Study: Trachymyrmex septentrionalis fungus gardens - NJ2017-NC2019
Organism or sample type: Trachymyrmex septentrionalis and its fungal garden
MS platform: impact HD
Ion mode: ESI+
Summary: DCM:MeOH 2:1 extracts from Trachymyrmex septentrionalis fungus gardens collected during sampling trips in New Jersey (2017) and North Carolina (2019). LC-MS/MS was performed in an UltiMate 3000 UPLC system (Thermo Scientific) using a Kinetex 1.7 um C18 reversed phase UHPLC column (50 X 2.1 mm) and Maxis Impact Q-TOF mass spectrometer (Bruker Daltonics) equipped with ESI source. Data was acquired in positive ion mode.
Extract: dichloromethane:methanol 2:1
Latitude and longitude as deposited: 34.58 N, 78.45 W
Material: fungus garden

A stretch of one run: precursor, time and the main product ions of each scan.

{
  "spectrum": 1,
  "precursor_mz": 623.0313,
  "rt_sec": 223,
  "ms2": [[289.928, 7], [331.943, 11], [351.950, 8], [393.962, 22], [413.970, 14], [415.966, 13], [455.982, 19], [457.980, 5], [475.989, 21], [477.985, 40], [540.004, 96], [541.007, 10], [558.014, 30], [623.031, 100]]
}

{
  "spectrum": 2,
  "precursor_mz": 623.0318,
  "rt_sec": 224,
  "ms2": [[289.930, 7], [331.943, 11], [351.950, 8], [393.963, 19], [413.970, 14], [415.966, 12], [455.981, 17], [457.978, 5], [475.989, 21], [477.986, 33], [540.003, 86], [541.005, 10], [558.015, 28], [623.032, 100]]
}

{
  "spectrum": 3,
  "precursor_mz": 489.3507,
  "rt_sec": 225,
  "ms2": [[109.069, 7], [121.070, 7], [133.074, 7], [137.104, 6], [159.092, 6], [173.109, 7], [187.126, 7], [315.217, 6], [451.314, 5], [469.328, 16], [470.330, 6], [487.267, 6], [487.338, 100], [489.351, 10]]
}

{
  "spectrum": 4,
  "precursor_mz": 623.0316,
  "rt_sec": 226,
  "ms2": [[289.929, 6], [331.944, 12], [351.949, 8], [393.963, 20], [413.971, 15], [415.966, 13], [455.982, 19], [457.978, 6], [475.989, 20], [477.985, 35], [540.004, 98], [541.007, 12], [558.015, 32], [623.032, 100]]
}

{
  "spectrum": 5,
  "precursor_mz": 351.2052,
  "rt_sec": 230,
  "ms2": [[91.019, 31], [95.051, 46], [109.070, 30], [117.037, 33], [131.058, 50], [135.050, 42], [145.073, 35], [147.090, 39], [159.089, 38], [171.092, 60], [173.111, 33], [257.173, 54], [269.180, 37], [351.202, 100]]
}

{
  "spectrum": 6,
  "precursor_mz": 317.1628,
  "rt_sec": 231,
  "ms2": [[145.038, 14], [145.075, 7], [147.054, 9], [157.040, 8], [171.057, 26], [189.069, 100], [190.072, 10], [195.097, 8], [201.071, 16], [209.112, 11], [215.087, 9], [251.163, 7], [269.174, 7], [317.163, 16]]
}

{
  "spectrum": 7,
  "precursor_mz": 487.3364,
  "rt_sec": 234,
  "ms2": [[107.053, 10], [109.034, 12], [109.068, 15], [119.056, 10], [123.086, 10], [135.088, 12], [173.109, 19], [187.125, 13], [189.145, 10], [453.330, 23], [469.323, 19], [471.343, 11], [485.321, 12], [487.337, 100]]
}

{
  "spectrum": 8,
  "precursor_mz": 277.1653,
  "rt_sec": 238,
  "ms2": [[93.034, 25], [95.051, 15], [109.032, 47], [109.069, 14], [121.071, 100], [123.051, 83], [139.084, 34], [145.075, 16], [149.070, 17], [157.077, 18], [173.110, 27], [213.146, 20], [231.157, 27], [277.165, 22]]
}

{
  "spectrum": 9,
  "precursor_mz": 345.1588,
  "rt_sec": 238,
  "ms2": [[143.058, 6], [145.037, 7], [155.060, 11], [157.076, 21], [163.049, 7], [177.033, 14], [203.087, 8], [217.067, 100], [218.068, 14], [229.068, 13], [243.085, 25], [253.142, 14], [299.151, 12], [345.160, 10]]
}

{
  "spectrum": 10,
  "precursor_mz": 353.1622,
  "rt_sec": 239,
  "ms2": [[119.055, 13], [123.050, 6], [131.057, 7], [133.072, 6], [145.072, 8], [147.090, 7], [201.112, 9], [221.095, 6], [241.178, 9], [251.165, 6], [269.175, 6], [287.180, 7], [351.204, 18], [353.163, 100]]
}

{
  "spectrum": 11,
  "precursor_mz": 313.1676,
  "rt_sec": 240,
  "ms2": [[131.057, 10], [145.039, 7], [157.076, 10], [159.056, 100], [160.059, 10], [169.078, 5], [185.075, 12], [195.094, 5], [197.074, 5], [211.092, 13], [252.135, 17], [267.159, 7], [313.169, 33]]
}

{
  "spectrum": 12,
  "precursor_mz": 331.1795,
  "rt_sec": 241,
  "ms2": [[145.038, 14], [157.039, 8], [157.076, 7], [159.055, 16], [161.071, 8], [171.056, 18], [188.061, 11], [203.086, 100], [204.089, 12], [215.088, 18], [229.104, 8], [267.158, 7], [313.168, 8], [331.179, 21]]
}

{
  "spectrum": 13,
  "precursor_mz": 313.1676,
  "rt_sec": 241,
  "ms2": [[109.068, 7], [131.057, 14], [157.077, 11], [159.055, 100], [160.057, 14], [169.078, 7], [183.096, 7], [185.075, 18], [197.113, 7], [211.094, 11], [237.112, 6], [252.136, 17], [267.161, 8], [313.168, 28]]
}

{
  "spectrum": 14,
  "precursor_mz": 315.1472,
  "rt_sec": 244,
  "ms2": [[145.039, 5], [149.070, 7], [157.039, 9], [171.056, 10], [187.053, 100], [188.057, 12], [199.055, 15], [213.071, 24], [227.125, 6], [271.191, 4], [315.147, 7]]
}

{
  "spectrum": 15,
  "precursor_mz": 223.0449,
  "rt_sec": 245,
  "ms2": [[91.021, 8], [169.010, 6], [170.991, 5], [190.979, 49], [191.979, 8], [192.982, 7], [196.957, 5], [207.013, 45], [208.010, 9], [208.991, 100], [209.994, 7], [210.988, 11], [214.971, 5]]
}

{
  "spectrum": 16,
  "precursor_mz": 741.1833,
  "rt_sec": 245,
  "ms2": [[119.018, 7], [147.017, 100], [148.022, 11], [165.030, 5], [287.041, 24], [288.042, 4]]
}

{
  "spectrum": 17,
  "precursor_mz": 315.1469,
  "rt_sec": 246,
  "ms2": [[105.038, 5], [131.056, 5], [149.069, 14], [157.039, 14], [159.055, 5], [171.056, 12], [187.053, 100], [188.056, 11], [199.055, 20], [209.115, 5], [213.071, 24], [253.180, 5], [271.191, 6], [315.145, 7]]
}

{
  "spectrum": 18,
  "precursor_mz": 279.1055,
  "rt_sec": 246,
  "ms2": [[173.028, 8], [201.025, 100], [202.029, 14], [219.038, 61], [220.039, 7]]
}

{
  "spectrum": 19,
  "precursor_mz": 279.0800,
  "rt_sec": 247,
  "ms2": [[173.027, 9], [183.012, 5], [201.025, 100], [202.029, 10], [219.038, 67], [220.042, 11], [279.079, 86]]
}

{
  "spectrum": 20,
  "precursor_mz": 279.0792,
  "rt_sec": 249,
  "ms2": [[173.028, 15], [201.025, 100], [202.030, 8], [219.039, 63], [220.041, 7], [279.080, 63]]
}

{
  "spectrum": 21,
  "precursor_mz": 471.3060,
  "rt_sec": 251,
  "ms2": [[105.037, 56], [109.069, 50], [119.058, 54], [123.087, 50], [133.073, 69], [135.090, 66], [147.091, 100], [177.067, 81], [187.127, 73], [189.142, 48], [201.143, 46], [227.123, 52], [235.149, 47], [471.310, 69]]
}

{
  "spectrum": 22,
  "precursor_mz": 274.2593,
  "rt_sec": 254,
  "ms2": [[70.026, 4], [88.040, 5], [95.052, 1], [102.058, 3], [106.054, 6], [107.054, 2], [123.050, 1], [145.076, 2], [230.232, 2], [256.246, 15], [257.251, 2], [274.259, 100]]
}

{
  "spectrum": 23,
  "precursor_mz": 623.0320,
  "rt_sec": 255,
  "ms2": [[289.931, 8], [331.943, 11], [351.949, 9], [393.963, 22], [413.970, 14], [415.965, 12], [455.983, 22], [457.977, 6], [475.990, 22], [477.985, 39], [540.004, 95], [541.006, 10], [558.015, 31], [623.031, 100]]
}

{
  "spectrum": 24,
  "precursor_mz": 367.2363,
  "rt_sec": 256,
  "ms2": [[107.054, 5], [133.075, 6], [135.054, 6], [138.041, 6], [143.052, 5], [161.079, 4], [167.083, 5], [195.078, 5], [201.108, 5], [227.123, 6], [306.205, 5], [365.178, 5], [365.220, 6], [367.236, 100]]
}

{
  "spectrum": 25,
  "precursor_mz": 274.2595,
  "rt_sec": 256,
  "ms2": [[70.027, 3], [88.040, 9], [93.036, 1], [95.053, 1], [102.059, 4], [106.053, 7], [149.110, 1], [212.214, 2], [230.230, 2], [256.247, 24], [257.249, 2], [274.259, 100]]
}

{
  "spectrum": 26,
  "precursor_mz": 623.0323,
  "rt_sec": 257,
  "ms2": [[289.929, 8], [331.943, 11], [351.950, 8], [393.962, 23], [413.970, 13], [415.965, 14], [455.982, 20], [457.978, 6], [475.989, 22], [477.985, 37], [540.003, 95], [541.006, 12], [558.015, 33], [623.032, 100]]
}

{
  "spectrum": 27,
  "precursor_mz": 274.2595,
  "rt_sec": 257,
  "ms2": [[81.034, 4], [91.022, 4], [106.054, 8], [131.055, 6], [135.088, 4], [230.228, 6], [256.247, 23], [274.260, 100]]
}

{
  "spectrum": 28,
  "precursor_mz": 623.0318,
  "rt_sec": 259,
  "ms2": [[289.930, 6], [331.943, 11], [351.951, 8], [393.963, 23], [413.970, 14], [415.966, 14], [455.982, 19], [457.977, 5], [475.989, 18], [477.986, 37], [540.004, 87], [541.006, 10], [558.016, 31], [623.032, 100]]
}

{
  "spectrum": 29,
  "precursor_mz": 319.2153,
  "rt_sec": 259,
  "ms2": [[107.053, 19], [109.070, 29], [123.088, 32], [133.072, 31], [147.091, 58], [149.069, 100], [151.086, 26], [159.090, 21], [171.093, 25], [193.098, 20], [199.128, 30], [255.194, 48], [271.192, 32], [317.201, 22]]
}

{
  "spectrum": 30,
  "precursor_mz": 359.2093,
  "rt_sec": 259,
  "ms2": [[107.053, 8], [135.088, 8], [155.059, 11], [197.111, 9], [211.129, 17], [212.131, 7], [253.179, 27], [254.180, 7], [285.028, 7], [313.018, 7], [328.041, 13], [344.048, 12], [357.194, 100], [359.206, 9]]
}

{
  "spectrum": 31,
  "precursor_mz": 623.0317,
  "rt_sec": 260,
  "ms2": [[289.930, 7], [331.942, 14], [351.949, 10], [393.963, 24], [413.972, 14], [415.965, 14], [455.981, 23], [457.979, 7], [475.988, 23], [477.985, 35], [540.003, 95], [541.007, 11], [558.015, 31], [623.031, 100]]
}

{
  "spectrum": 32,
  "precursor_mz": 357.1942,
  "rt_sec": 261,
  "ms2": [[119.057, 6], [133.070, 5], [135.052, 9], [143.058, 5], [155.059, 7], [173.108, 5], [185.075, 5], [197.110, 6], [211.127, 10], [253.179, 23], [326.034, 5], [329.017, 6], [344.044, 12], [357.193, 100]]
}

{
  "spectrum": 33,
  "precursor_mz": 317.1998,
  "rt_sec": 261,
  "ms2": [[107.053, 9], [119.054, 9], [121.071, 15], [131.057, 11], [147.090, 12], [149.070, 100], [163.087, 12], [167.980, 16], [201.141, 10], [253.178, 13], [271.191, 13], [300.049, 82], [301.052, 19], [315.074, 18]]
}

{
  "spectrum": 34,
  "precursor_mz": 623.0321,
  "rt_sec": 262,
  "ms2": [[289.930, 7], [331.943, 11], [351.950, 9], [393.963, 18], [413.969, 14], [415.965, 12], [455.982, 18], [457.978, 6], [475.990, 19], [477.985, 34], [540.004, 87], [541.006, 10], [558.015, 28], [623.031, 100]]
}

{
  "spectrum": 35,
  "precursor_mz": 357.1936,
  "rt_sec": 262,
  "ms2": [[95.051, 5], [119.057, 4], [123.089, 4], [131.057, 5], [137.067, 4], [145.072, 6], [155.059, 5], [159.090, 7], [197.111, 4], [211.128, 9], [229.056, 4], [253.178, 21], [254.181, 5], [357.193, 100]]
}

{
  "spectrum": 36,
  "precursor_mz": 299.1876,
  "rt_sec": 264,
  "ms2": [[130.049, 4], [131.057, 8], [145.074, 100], [146.077, 15], [147.089, 5], [169.077, 10], [171.094, 4], [197.112, 8], [253.179, 5], [284.166, 6], [299.188, 26]]
}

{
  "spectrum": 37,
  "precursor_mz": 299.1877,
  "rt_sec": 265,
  "ms2": [[105.037, 4], [121.071, 4], [131.057, 12], [133.073, 6], [145.074, 100], [146.079, 9], [155.058, 5], [169.077, 10], [197.114, 7], [211.130, 4], [284.162, 8], [299.187, 30]]
}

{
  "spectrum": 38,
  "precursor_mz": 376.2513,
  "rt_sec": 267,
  "ms2": [[126.026, 2], [208.124, 5], [209.108, 20], [210.109, 2], [218.109, 10], [219.096, 3], [275.161, 13], [292.188, 29], [293.174, 16], [294.175, 3], [302.173, 35], [303.175, 6], [358.240, 3], [376.251, 100]]
}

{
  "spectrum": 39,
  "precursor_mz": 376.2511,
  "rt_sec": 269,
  "ms2": [[125.040, 3], [126.026, 3], [208.125, 4], [209.108, 22], [218.109, 7], [275.161, 14], [276.165, 3], [292.189, 29], [293.174, 16], [294.178, 3], [302.174, 35], [303.178, 7], [358.238, 3], [376.250, 100]]
}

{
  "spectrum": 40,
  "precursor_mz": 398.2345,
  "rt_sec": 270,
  "ms2": [[95.050, 3], [109.070, 4], [119.055, 4], [147.058, 3], [147.091, 4], [248.071, 3], [357.197, 11], [396.202, 4], [398.234, 100]]
}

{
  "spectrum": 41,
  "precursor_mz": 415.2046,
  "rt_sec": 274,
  "ms2": [[107.054, 10], [119.055, 100], [120.058, 14], [135.052, 16]]
}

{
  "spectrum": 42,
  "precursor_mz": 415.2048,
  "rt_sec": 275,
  "ms2": [[91.019, 5], [107.053, 15], [119.055, 100], [120.059, 17], [133.036, 4], [135.052, 21]]
}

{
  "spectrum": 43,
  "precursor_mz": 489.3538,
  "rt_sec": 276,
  "ms2": [[133.074, 13], [145.075, 13], [147.089, 37], [159.092, 12], [175.125, 19], [187.126, 27], [189.142, 19], [201.142, 39], [205.139, 37], [407.321, 15], [441.331, 14], [451.314, 20], [469.324, 12], [487.337, 100]]
}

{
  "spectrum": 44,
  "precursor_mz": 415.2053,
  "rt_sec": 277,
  "ms2": [[107.053, 21], [119.055, 100], [120.059, 16], [133.042, 6], [135.053, 9], [173.110, 4], [357.200, 7], [412.272, 5]]
}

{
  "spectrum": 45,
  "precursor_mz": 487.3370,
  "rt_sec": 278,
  "ms2": [[119.055, 10], [147.090, 10], [173.109, 9], [175.124, 11], [187.126, 15], [189.141, 18], [201.144, 19], [205.138, 20], [423.317, 8], [441.329, 10], [451.315, 16], [467.312, 15], [485.321, 100], [487.338, 75]]
}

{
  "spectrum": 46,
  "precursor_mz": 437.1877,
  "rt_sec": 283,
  "ms2": [[105.038, 3], [137.106, 3], [147.089, 3], [160.062, 3], [161.108, 3], [201.143, 5], [203.158, 3], [217.176, 3], [229.146, 3], [267.080, 3], [303.108, 12], [406.247, 5], [437.187, 100]]
}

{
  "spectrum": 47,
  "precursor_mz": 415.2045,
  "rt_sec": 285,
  "ms2": [[91.019, 5], [107.054, 15], [119.055, 100], [120.059, 9], [133.040, 5], [135.053, 15]]
}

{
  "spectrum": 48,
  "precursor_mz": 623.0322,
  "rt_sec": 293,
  "ms2": [[289.930, 6], [331.944, 11], [351.950, 8], [393.963, 18], [413.971, 14], [415.965, 12], [455.982, 18], [457.983, 6], [475.990, 19], [477.985, 35], [540.004, 89], [541.006, 11], [558.014, 26], [623.032, 100]]
}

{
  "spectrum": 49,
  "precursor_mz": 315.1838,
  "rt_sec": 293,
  "ms2": [[131.057, 7], [145.038, 6], [147.054, 7], [157.039, 6], [171.057, 12], [187.090, 100], [188.093, 12], [199.091, 15], [209.113, 6], [213.108, 12], [227.124, 9], [315.182, 10]]
}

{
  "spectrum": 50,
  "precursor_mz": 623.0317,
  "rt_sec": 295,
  "ms2": [[289.931, 6], [331.943, 10], [351.951, 10], [393.963, 21], [413.970, 11], [415.965, 11], [455.983, 18], [457.977, 5], [475.989, 21], [477.985, 34], [540.004, 87], [541.007, 11], [558.015, 29], [623.031, 100]]
}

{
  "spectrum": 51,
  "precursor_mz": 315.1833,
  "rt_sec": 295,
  "ms2": [[131.057, 7], [145.038, 7], [147.055, 7], [157.039, 7], [171.056, 16], [187.090, 100], [188.093, 14], [199.091, 14], [209.112, 5], [213.108, 12], [227.124, 7], [269.174, 4], [315.183, 12]]
}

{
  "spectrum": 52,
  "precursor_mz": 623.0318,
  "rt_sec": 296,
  "ms2": [[289.930, 7], [331.942, 13], [351.950, 10], [393.963, 23], [413.970, 13], [415.965, 13], [455.983, 18], [457.980, 5], [475.989, 21], [477.985, 37], [540.004, 98], [541.006, 10], [558.016, 28], [623.032, 100]]
}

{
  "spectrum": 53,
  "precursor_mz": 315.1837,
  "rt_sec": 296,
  "ms2": [[131.057, 7], [145.038, 9], [147.055, 7], [171.057, 19], [187.090, 100], [188.093, 11], [199.091, 15], [209.112, 7], [213.108, 14], [227.123, 8], [253.178, 5], [269.175, 4], [271.192, 5], [315.184, 11]]
}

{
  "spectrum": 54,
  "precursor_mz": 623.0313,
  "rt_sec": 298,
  "ms2": [[289.930, 6], [331.943, 11], [351.952, 8], [393.964, 20], [413.971, 13], [415.967, 12], [455.982, 16], [457.980, 5], [475.990, 21], [477.985, 35], [540.004, 87], [541.005, 9], [558.015, 27], [623.032, 100]]
}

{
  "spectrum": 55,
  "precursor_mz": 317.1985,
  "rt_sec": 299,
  "ms2": [[107.018, 22], [107.054, 13], [109.071, 34], [121.073, 13], [139.084, 15], [145.075, 19], [147.054, 16], [149.070, 100], [163.088, 18], [187.091, 16], [253.180, 34], [271.191, 36], [272.197, 14], [317.200, 36]]
}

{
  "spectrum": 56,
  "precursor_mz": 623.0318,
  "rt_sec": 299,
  "ms2": [[289.929, 7], [331.942, 12], [351.950, 8], [373.957, 6], [393.963, 22], [413.969, 15], [415.964, 12], [455.981, 17], [475.989, 18], [477.985, 35], [540.004, 94], [541.006, 9], [558.015, 28], [623.031, 100]]
}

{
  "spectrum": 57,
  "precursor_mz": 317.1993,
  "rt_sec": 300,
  "ms2": [[95.051, 15], [107.016, 13], [109.070, 35], [121.072, 17], [133.074, 18], [147.089, 16], [149.069, 100], [163.087, 18], [189.106, 12], [197.113, 15], [243.197, 14], [253.180, 20], [271.189, 55], [317.198, 31]]
}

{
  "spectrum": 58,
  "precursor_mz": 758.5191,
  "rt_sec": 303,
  "ms2": [[319.214, 1], [355.172, 1], [379.181, 1], [407.182, 1], [437.185, 5], [438.188, 1], [730.523, 2], [731.527, 1], [755.441, 1], [755.484, 1], [756.435, 2], [756.544, 1], [758.518, 100]]
}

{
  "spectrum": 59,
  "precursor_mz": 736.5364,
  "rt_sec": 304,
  "ms2": [[199.159, 33], [227.157, 84], [267.229, 36], [284.181, 100], [340.248, 59], [369.276, 49], [397.275, 86], [408.313, 29], [465.336, 35], [482.364, 36], [510.360, 88], [595.453, 37], [623.451, 54], [736.539, 62]]
}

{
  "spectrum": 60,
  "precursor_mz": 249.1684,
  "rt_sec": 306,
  "ms2": [[119.061, 4], [124.058, 29], [137.032, 43], [148.062, 12], [177.069, 5], [193.100, 100], [194.104, 5], [249.167, 33]]
}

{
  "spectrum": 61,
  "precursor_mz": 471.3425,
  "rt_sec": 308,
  "ms2": [[107.053, 4], [119.055, 5], [121.071, 4], [135.089, 7], [175.126, 8], [189.142, 15], [217.140, 8], [235.152, 13], [271.191, 4], [317.199, 4], [407.324, 5], [425.335, 17], [426.339, 4], [471.342, 100]]
}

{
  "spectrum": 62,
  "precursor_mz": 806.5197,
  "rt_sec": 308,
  "ms2": [[185.056, 1], [247.108, 1], [335.208, 2], [349.227, 2], [351.231, 1], [395.248, 1], [471.341, 1], [479.277, 2], [483.305, 1], [493.327, 1], [778.518, 1], [779.525, 1], [804.406, 1], [806.519, 100]]
}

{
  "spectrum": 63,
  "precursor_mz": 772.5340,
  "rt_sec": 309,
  "ms2": [[184.052, 1], [317.199, 1], [479.265, 1], [744.539, 1], [772.533, 100]]
}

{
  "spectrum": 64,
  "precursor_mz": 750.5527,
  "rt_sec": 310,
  "ms2": [[185.106, 37], [227.157, 71], [298.200, 100], [340.250, 75], [366.265, 30], [383.295, 28], [408.314, 29], [411.291, 56], [453.341, 30], [479.355, 33], [524.375, 67], [592.441, 29], [637.467, 68], [750.549, 40]]
}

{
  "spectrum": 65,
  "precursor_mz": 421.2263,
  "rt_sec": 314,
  "ms2": [[114.097, 4], [141.062, 4], [146.956, 53], [203.023, 7], [221.036, 32], [222.038, 3], [321.133, 71], [322.136, 14], [419.177, 29], [421.225, 100]]
}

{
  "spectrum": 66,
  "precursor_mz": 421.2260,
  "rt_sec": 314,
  "ms2": [[141.059, 4], [146.955, 44], [161.069, 4], [164.967, 4], [175.124, 4], [203.024, 9], [221.036, 28], [321.132, 81], [322.135, 9], [337.192, 5], [351.173, 7], [369.190, 3], [419.175, 49], [421.226, 100]]
}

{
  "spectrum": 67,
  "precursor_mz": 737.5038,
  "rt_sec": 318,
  "ms2": [[95.050, 1], [184.049, 4], [342.205, 1], [355.210, 1], [548.331, 1], [734.452, 1], [735.428, 1], [737.505, 100]]
}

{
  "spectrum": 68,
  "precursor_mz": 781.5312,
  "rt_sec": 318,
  "ms2": [[147.018, 1], [184.052, 2], [235.116, 2], [264.233, 1], [277.200, 3], [321.231, 3], [437.193, 2], [465.285, 2], [481.293, 1], [483.301, 2], [778.559, 1], [779.484, 2], [779.544, 1], [781.533, 100]]
}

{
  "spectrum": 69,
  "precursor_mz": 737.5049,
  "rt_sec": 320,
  "ms2": [[184.056, 4], [207.074, 1], [341.199, 1], [437.184, 1], [467.315, 1], [734.449, 2], [734.529, 1], [735.368, 1], [735.461, 2], [737.504, 100]]
}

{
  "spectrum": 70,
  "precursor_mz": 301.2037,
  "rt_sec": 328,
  "ms2": [[105.038, 7], [109.068, 5], [117.039, 12], [129.041, 5], [131.057, 31], [133.073, 100], [134.077, 8], [143.058, 8], [147.089, 7], [159.092, 25], [173.108, 20], [185.109, 8], [199.129, 6], [213.145, 5]]
}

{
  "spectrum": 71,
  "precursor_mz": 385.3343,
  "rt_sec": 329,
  "ms2": [[69.031, 7], [95.051, 9], [96.046, 9], [97.031, 10], [109.069, 15], [149.106, 7], [268.285, 100], [269.288, 25], [282.300, 7], [292.287, 26], [293.274, 10], [310.298, 62], [311.297, 20], [385.335, 16]]
}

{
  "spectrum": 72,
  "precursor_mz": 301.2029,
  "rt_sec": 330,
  "ms2": [[105.038, 9], [109.069, 7], [117.039, 29], [129.041, 6], [131.057, 32], [132.064, 6], [133.073, 100], [134.074, 6], [143.059, 14], [145.075, 6], [157.077, 5], [159.091, 36], [173.109, 30], [185.109, 16]]
}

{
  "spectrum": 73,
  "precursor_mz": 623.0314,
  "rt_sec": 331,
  "ms2": [[289.930, 5], [331.943, 9], [351.951, 7], [393.965, 17], [413.970, 8], [415.966, 12], [455.982, 15], [457.978, 4], [475.989, 16], [477.985, 29], [540.004, 82], [541.006, 10], [558.014, 27], [623.032, 100]]
}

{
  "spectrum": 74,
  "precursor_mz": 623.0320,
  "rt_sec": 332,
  "ms2": [[289.931, 7], [331.942, 10], [351.950, 9], [393.963, 20], [413.971, 12], [415.965, 12], [455.982, 16], [457.979, 6], [475.989, 19], [477.984, 35], [540.004, 89], [541.007, 10], [558.015, 27], [623.033, 100]]
}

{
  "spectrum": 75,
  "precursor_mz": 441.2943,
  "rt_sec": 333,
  "ms2": [[102.060, 7], [107.053, 10], [109.068, 9], [121.068, 8], [133.074, 7], [147.087, 7], [157.077, 8], [159.092, 9], [185.110, 8], [283.250, 75], [284.250, 14], [300.276, 8], [340.311, 100], [341.315, 28]]
}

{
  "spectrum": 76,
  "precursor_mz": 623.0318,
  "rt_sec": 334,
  "ms2": [[289.930, 7], [331.944, 11], [351.950, 6], [393.963, 20], [413.970, 14], [415.965, 16], [455.983, 18], [457.976, 5], [475.990, 20], [477.986, 41], [540.004, 94], [541.008, 11], [558.015, 30], [623.032, 100]]
}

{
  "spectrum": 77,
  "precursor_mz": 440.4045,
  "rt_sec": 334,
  "ms2": [[102.058, 11], [107.052, 4], [109.069, 4], [123.086, 5], [283.249, 77], [284.252, 16], [300.278, 18], [301.281, 6], [340.311, 100], [341.313, 33], [440.403, 58]]
}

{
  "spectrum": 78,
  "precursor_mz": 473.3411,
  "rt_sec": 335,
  "ms2": [[81.034, 8], [95.050, 8], [121.073, 18], [137.031, 9], [147.092, 8], [149.104, 11], [161.106, 9], [171.097, 8], [175.123, 10], [187.127, 15], [203.162, 8], [213.142, 7], [235.151, 10], [473.342, 100]]
}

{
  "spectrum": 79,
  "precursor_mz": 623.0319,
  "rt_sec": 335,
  "ms2": [[289.930, 6], [331.943, 14], [351.951, 10], [393.962, 27], [413.970, 16], [415.966, 14], [455.983, 21], [457.978, 6], [475.989, 23], [477.986, 38], [540.004, 95], [541.007, 10], [558.015, 31], [623.032, 100]]
}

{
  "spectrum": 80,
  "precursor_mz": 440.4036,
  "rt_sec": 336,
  "ms2": [[95.051, 7], [102.060, 14], [107.054, 8], [133.073, 6], [145.075, 7], [147.089, 7], [161.107, 6], [189.142, 7], [283.248, 66], [284.254, 14], [300.277, 20], [340.311, 100], [341.314, 31], [440.402, 43]]
}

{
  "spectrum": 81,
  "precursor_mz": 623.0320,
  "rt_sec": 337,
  "ms2": [[269.923, 5], [289.929, 6], [331.942, 12], [351.950, 8], [393.963, 21], [413.970, 12], [415.967, 14], [455.982, 20], [475.990, 21], [477.985, 39], [540.003, 96], [541.007, 11], [558.014, 32], [623.032, 100]]
}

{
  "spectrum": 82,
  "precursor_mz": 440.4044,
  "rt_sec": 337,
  "ms2": [[102.059, 9], [109.070, 8], [123.086, 6], [133.072, 5], [135.090, 8], [157.076, 5], [185.112, 5], [191.157, 6], [283.249, 68], [284.252, 11], [300.277, 12], [340.310, 100], [341.315, 19], [440.403, 45]]
}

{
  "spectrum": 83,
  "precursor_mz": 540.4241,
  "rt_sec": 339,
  "ms2": [[102.058, 4], [123.087, 15], [283.250, 27], [284.252, 5], [340.311, 100], [341.314, 19], [366.328, 6], [540.425, 19]]
}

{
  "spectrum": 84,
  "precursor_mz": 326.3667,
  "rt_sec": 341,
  "ms2": [[76.969, 3], [94.982, 3], [186.201, 20], [326.368, 100]]
}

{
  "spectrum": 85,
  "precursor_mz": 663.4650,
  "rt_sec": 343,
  "ms2": [[121.069, 1], [149.107, 1], [160.096, 1], [165.064, 2], [184.051, 10], [233.094, 1], [250.097, 1], [253.175, 2], [281.126, 2], [313.258, 2], [335.211, 3], [661.414, 3], [661.461, 3], [663.468, 100]]
}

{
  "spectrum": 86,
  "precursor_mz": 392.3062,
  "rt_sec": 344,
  "ms2": [[119.056, 5], [145.075, 5], [150.061, 8], [157.077, 10], [164.081, 5], [178.096, 6], [215.125, 5], [239.169, 7], [250.160, 4], [262.162, 100], [263.166, 22], [374.300, 7], [390.253, 5], [392.309, 7]]
}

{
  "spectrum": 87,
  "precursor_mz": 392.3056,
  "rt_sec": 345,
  "ms2": [[80.980, 7], [109.067, 6], [121.071, 5], [136.043, 6], [148.995, 6], [211.130, 9], [221.159, 7], [262.162, 100], [263.165, 16], [374.297, 8], [375.303, 6]]
}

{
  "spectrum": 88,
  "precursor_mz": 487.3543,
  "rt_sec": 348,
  "ms2": [[119.055, 1], [121.072, 2], [381.310, 2], [423.321, 6], [424.322, 1], [427.314, 2], [439.323, 1], [442.332, 1], [469.325, 20], [470.329, 10], [485.109, 5], [485.324, 2], [485.376, 1], [487.356, 100]]
}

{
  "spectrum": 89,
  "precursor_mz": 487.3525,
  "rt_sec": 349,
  "ms2": [[109.069, 3], [133.072, 2], [179.083, 3], [381.305, 3], [411.320, 3], [423.319, 15], [424.320, 4], [469.328, 31], [470.330, 18], [484.339, 3], [485.108, 10], [485.321, 5], [485.352, 5], [487.356, 100]]
}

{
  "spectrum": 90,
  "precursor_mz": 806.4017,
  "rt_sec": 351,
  "ms2": [[184.051, 22], [185.053, 2], [193.063, 1], [481.331, 1], [623.501, 2], [645.319, 2], [802.576, 1], [803.440, 2], [803.502, 3], [804.505, 2], [804.557, 2], [806.404, 100]]
}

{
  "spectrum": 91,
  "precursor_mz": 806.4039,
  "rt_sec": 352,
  "ms2": [[135.091, 3], [167.084, 3], [184.051, 42], [185.057, 3], [278.201, 3], [353.258, 3], [367.249, 3], [645.314, 4], [802.568, 3], [803.491, 5], [803.578, 3], [804.475, 7], [804.532, 5], [806.404, 100]]
}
